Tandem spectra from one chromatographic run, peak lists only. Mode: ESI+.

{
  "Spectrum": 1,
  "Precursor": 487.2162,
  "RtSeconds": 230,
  "data": {"185.043": 3,"324.026": 9,"325.035": 4,"335.095": 20,"336.098": 3,"377.021": 5,"395.028": 4,"487.215": 100}
}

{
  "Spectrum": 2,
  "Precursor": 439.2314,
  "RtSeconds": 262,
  "data": {"203.052": 11,"439.230": 100}
}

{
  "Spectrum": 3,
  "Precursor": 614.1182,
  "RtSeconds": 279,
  "data": {"147.045": 100,"148.048": 9,"257.033": 5,"287.056": 28,"288.061": 5,"308.030": 17,"309.038": 12,"325.006": 5,"326.055": 4,"331.080": 28,"343.013": 12,"361.025": 31,"379.035": 23,"507.060": 5}
}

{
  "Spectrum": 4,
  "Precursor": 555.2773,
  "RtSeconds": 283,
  "data": {"333.079": 49,"334.081": 8,"335.096": 44,"336.101": 9,"375.178": 5,"377.195": 3,"424.241": 2,"555.277": 100}
}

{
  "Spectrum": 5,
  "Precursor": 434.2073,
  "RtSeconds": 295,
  "data": {"161.125": 4,"185.044": 11,"191.107": 5,"271.058": 20,"275.161": 100,"276.165": 11}
}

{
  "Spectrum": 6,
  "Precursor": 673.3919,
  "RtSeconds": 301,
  "data": {"185.046": 4,"511.339": 14,"512.345": 3,"513.343": 1,"673.391": 100}
}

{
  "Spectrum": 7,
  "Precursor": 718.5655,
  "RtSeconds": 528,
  "data": {"168.078": 2,"184.074": 100,"185.077": 7,"339.294": 3,"577.519": 36,"578.520": 13,"579.531": 3,"718.575": 7}
}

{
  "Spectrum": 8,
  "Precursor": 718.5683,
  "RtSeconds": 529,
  "data": {"184.074": 100,"185.076": 8,"265.253": 2,"339.290": 4,"577.521": 22,"578.524": 11,"579.530": 3,"718.575": 7}
}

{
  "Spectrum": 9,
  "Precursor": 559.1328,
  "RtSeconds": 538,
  "data": {"225.048": 9,"286.017": 5,"301.057": 7,"356.060": 5,"357.068": 12,"358.072": 5,"559.132": 100}
}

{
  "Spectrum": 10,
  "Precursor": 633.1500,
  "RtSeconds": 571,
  "data": {"223.066": 9,"224.063": 3,"225.056": 4,"285.009": 6,"287.014": 5,"299.066": 3,"300.063": 4,"301.062": 6,"355.069": 8,"356.074": 8,"357.067": 13,"358.070": 3,"361.024": 3,"633.150": 100}
}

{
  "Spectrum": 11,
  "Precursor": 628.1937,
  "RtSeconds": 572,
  "data": {"223.065": 61,"224.066": 15,"225.044": 21,"266.999": 12,"281.049": 16,"285.009": 35,"299.061": 50,"300.065": 15,"355.071": 100,"356.070": 41,"357.068": 20,"359.026": 21,"360.031": 13,"371.106": 19}
}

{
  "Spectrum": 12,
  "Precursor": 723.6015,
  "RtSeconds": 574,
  "data": {"184.074": 7,"549.488": 1,"720.587": 1,"721.593": 1,"723.601": 100}
}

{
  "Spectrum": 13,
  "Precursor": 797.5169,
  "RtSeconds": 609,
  "data": {"146.982": 4,"184.074": 40,"307.300": 3,"333.278": 7,"392.291": 4,"407.316": 27,"408.319": 7,"487.282": 7,"519.293": 17,"520.297": 6,"657.584": 7,"658.583": 3,"737.505": 3,"797.517": 100}
}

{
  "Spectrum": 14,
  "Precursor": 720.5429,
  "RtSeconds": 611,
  "data": {"168.080": 16,"184.074": 100,"185.077": 8,"577.521": 3,"578.525": 3,"718.571": 5,"720.540": 17}
}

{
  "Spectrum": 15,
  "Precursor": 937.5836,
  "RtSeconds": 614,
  "data": {"184.075": 7,"305.981": 4,"337.269": 2,"659.359": 3,"681.345": 4,"682.343": 2,"771.644": 3,"773.656": 2,"774.597": 2,"796.576": 6,"896.504": 2,"937.584": 100}
}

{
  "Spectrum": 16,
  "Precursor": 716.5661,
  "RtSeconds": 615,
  "data": {"168.079": 15,"184.074": 80,"252.269": 16,"253.272": 5,"264.270": 100,"265.273": 13,"282.277": 13,"506.493": 13,"518.494": 26,"519.493": 9,"520.508": 6,"536.506": 17,"599.501": 8,"698.559": 8}
}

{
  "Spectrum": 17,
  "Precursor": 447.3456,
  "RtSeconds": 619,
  "data": {"137.061": 8,"359.292": 14,"447.343": 100}
}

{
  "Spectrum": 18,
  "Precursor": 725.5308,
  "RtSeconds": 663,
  "data": {"319.226": 10,"321.238": 10,"339.290": 3,"405.296": 4,"445.297": 7,"447.306": 8,"495.271": 4,"551.331": 3,"597.491": 4,"637.486": 4,"663.452": 3,"685.442": 4,"723.516": 53,"725.531": 100}
}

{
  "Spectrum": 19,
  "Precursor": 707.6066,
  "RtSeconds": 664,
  "data": {"184.071": 2,"313.274": 6,"314.285": 1,"705.474": 1,"705.591": 3,"707.605": 100}
}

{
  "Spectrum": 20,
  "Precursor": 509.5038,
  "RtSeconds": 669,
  "data": {"226.218": 10,"253.262": 13,"254.247": 77,"255.252": 16,"256.260": 4,"271.275": 17,"281.295": 7,"282.279": 100,"283.283": 25,"299.306": 20,"300.315": 4,"310.310": 7,"311.311": 3,"507.325": 5}
}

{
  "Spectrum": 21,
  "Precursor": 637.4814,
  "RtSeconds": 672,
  "data": {"283.266": 5,"337.273": 4,"635.510": 3,"637.480": 100}
}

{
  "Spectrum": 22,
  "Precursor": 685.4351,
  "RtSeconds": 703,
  "data": {"685.434": 100}
}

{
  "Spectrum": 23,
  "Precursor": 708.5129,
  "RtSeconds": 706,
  "data": {"439.203": 16,"495.267": 61,"496.270": 23,"497.270": 6,"551.328": 95,"552.333": 46,"553.333": 6,"554.333": 4,"607.392": 100,"608.399": 44,"609.398": 10,"663.453": 71,"664.456": 49,"665.460": 10}
}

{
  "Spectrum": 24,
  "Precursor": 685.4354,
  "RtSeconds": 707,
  "data": {"685.435": 100}
}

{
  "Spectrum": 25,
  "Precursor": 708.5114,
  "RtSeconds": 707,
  "data": {"439.204": 13,"495.266": 72,"496.270": 18,"497.279": 4,"551.329": 95,"552.333": 38,"553.338": 5,"607.393": 100,"608.395": 42,"609.392": 5,"663.452": 80,"664.455": 27,"665.456": 10,"708.513": 3}
}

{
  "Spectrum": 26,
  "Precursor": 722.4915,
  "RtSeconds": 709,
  "data": {"495.268": 9,"496.271": 2,"551.329": 12,"552.331": 6,"607.391": 11,"608.389": 4,"663.452": 8,"664.456": 4,"685.435": 100,"686.438": 26}
}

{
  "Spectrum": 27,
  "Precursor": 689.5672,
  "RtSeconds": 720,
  "data": {"405.295": 5,"411.346": 15,"412.352": 7,"433.329": 8,"439.380": 3,"461.368": 3,"551.499": 8,"552.507": 5,"573.486": 3,"686.436": 27,"687.441": 8,"689.567": 100}
}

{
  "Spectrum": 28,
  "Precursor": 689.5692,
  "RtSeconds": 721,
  "data": {"95.086": 4,"411.345": 23,"412.351": 5,"433.326": 8,"434.334": 4,"551.504": 8,"552.519": 4,"573.487": 7,"686.440": 31,"687.125": 5,"687.445": 14,"689.567": 100}
}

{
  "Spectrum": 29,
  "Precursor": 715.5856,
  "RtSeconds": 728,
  "data": {"411.345": 16,"433.331": 6,"437.363": 12,"459.345": 8,"577.517": 14,"713.640": 5,"715.583": 100}
}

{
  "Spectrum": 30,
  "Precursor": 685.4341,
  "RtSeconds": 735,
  "data": {"411.344": 5,"683.562": 5,"685.437": 100}
}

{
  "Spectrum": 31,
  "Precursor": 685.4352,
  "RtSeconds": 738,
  "data": {"579.528": 6,"683.541": 5,"685.436": 100}
}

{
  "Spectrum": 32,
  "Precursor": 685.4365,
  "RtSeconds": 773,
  "data": {"115.962": 7,"117.960": 6,"685.434": 100}
}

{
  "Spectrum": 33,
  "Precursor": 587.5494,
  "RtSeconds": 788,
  "data": {"365.107": 4,"587.548": 100}
}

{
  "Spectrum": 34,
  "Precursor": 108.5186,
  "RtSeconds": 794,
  "data": {"57.939": 100,"88.005": 31,"92.950": 16,"97.009": 48,"98.962": 20,"99.949": 33,"101.949": 53,"106.017": 18}
}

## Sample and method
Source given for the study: food metagenome
Mass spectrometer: maXis
Preparation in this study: Standard ethanol extraction of food; C18 reversed-phase UHPLC; Bruker maXis Impact qTOF, positive polarity LC-MS/MS.
Sample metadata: extract: ethanol; material: strawberry; method: C18 UHPLC, positive mode, maXis Impact
Project: GFOP - Food - plate25 complex mixed
